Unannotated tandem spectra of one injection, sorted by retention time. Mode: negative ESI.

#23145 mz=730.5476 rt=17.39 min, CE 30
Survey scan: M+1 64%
strong (>30%): 281.2474 282.2521
medium (5-30%): 105.9446 520.9793

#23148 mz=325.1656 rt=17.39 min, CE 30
strong (>30%): 68.9915 281.2139

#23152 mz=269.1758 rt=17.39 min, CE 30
strong (>30%): 59.0140 269.1770

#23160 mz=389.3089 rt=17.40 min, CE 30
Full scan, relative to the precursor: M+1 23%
strong (>30%): 59.0138
medium (5-30%): 87.0091
weak (<5%): 52.5451 52.7193 62.3450 64.7159 67.5739 98.8146 101.3232 120.1862 165.2289 329.1559

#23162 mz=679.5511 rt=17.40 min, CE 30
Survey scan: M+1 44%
strong (>30%): 590.5522
medium (5-30%): 134.9617 252.2332 445.3151 466.0428

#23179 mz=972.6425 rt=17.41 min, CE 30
strong (>30%): 141.0168 158.9754 816.6672
medium (5-30%): 142.0206 159.0654 168.0436 815.6610

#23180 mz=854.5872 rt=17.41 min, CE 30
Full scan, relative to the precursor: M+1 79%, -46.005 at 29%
strong (>30%): 267.2325 325.3111 772.5876
medium (5-30%): 158.9772

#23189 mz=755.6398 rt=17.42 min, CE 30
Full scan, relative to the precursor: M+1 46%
strong (>30%): 166.8278 268.2024 268.8708 537.0247

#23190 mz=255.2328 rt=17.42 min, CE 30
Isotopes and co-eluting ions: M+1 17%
strong (>30%): 255.2325
weak (<5%): 218.0464

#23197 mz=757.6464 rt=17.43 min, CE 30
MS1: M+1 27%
strong (>30%): 281.2487
medium (5-30%): 92.0856 683.4987

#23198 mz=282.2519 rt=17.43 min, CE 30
strong (>30%): 282.2516
medium (5-30%): 54.7099 56.8995 77.6763 102.9240 171.6226 205.4368

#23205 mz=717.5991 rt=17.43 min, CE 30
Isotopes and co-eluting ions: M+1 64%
strong (>30%): 255.2316 269.2498
medium (5-30%): 295.9335 312.1932 389.2538

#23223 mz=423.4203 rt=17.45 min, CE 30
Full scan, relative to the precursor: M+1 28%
strong (>30%): 423.4240
medium (5-30%): 61.9883 101.0991 161.2337

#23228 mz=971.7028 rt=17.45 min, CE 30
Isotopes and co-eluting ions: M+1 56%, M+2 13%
strong (>30%): 141.0168 815.6642
medium (5-30%): 168.0430
weak (<5%): 126.1587 176.8887 226.2282 353.1014 380.3773 728.4405 744.5867 816.6608

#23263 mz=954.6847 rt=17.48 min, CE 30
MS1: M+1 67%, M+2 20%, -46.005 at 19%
strong (>30%): 141.0172 311.6894 812.6660 834.6497
medium (5-30%): 155.1199 172.9396

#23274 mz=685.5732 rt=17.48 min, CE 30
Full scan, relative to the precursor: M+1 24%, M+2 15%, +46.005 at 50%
strong (>30%): 98.1289 121.0297 420.4950 625.5942

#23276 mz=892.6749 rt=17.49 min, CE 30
strong (>30%): 168.0434 818.6732
medium (5-30%): 145.0722 177.9115 265.0315 418.2067 471.9460 629.9531 815.6664 816.6689 817.6724

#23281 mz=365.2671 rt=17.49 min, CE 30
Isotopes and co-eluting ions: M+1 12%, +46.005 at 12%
strong (>30%): 283.2645 365.2667
medium (5-30%): 59.0137 259.0236

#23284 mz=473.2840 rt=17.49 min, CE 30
strong (>30%): 473.2813
medium (5-30%): 59.0138 115.1270

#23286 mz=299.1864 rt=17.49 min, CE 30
strong (>30%): 59.0139 87.0089 217.0038

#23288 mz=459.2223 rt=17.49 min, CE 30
strong (>30%): 57.0346 59.0139 143.0713 188.7859 212.9798 216.0314
medium (5-30%): 127.1497 129.0197

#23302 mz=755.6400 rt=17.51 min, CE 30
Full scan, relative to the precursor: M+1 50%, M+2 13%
strong (>30%): 140.0117
medium (5-30%): 295.2645
weak (<5%): 407.2748 674.5146

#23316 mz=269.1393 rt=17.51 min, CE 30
strong (>30%): 82.0287

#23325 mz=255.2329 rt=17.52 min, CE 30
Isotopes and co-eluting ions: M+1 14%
strong (>30%): 255.2327
weak (<5%): 59.0134

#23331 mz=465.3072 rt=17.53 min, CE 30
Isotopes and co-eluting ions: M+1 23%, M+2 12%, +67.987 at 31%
strong (>30%): 59.0138 405.2878
medium (5-30%): 61.9883 95.0616

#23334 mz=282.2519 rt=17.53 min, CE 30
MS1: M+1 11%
strong (>30%): 282.2518
medium (5-30%): 53.3376 58.7633 116.5947 165.0947

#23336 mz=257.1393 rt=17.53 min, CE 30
strong (>30%): 57.0347 59.0140 153.0918 192.8065 239.0916 257.1417
medium (5-30%): 195.0993

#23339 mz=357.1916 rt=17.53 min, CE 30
strong (>30%): 59.0139 87.0088 155.8365 320.8128 357.1890

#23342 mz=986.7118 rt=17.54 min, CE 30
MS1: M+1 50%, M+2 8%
strong (>30%): 141.0173 452.4113 844.6927 866.6813
medium (5-30%): 119.0352 201.1777 682.6432

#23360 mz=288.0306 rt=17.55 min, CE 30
strong (>30%): 59.0138
medium (5-30%): 185.9634 203.9730 227.9729
weak (<5%): 58.0567 59.9990 93.1135 151.1480 228.9815 262.9403

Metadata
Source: Caenorhabditis elegans
Acquired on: Thermo Orbitrap ID-X Tribrid
Preparation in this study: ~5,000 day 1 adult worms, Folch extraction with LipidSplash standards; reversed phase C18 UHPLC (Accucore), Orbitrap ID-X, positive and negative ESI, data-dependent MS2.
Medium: NGM plates with OP50, 51 mM NaCl
Time: day 1 adult
Method: negative mode lipidomics, C18
Material: whole worms (day 1 adults)
Genotype: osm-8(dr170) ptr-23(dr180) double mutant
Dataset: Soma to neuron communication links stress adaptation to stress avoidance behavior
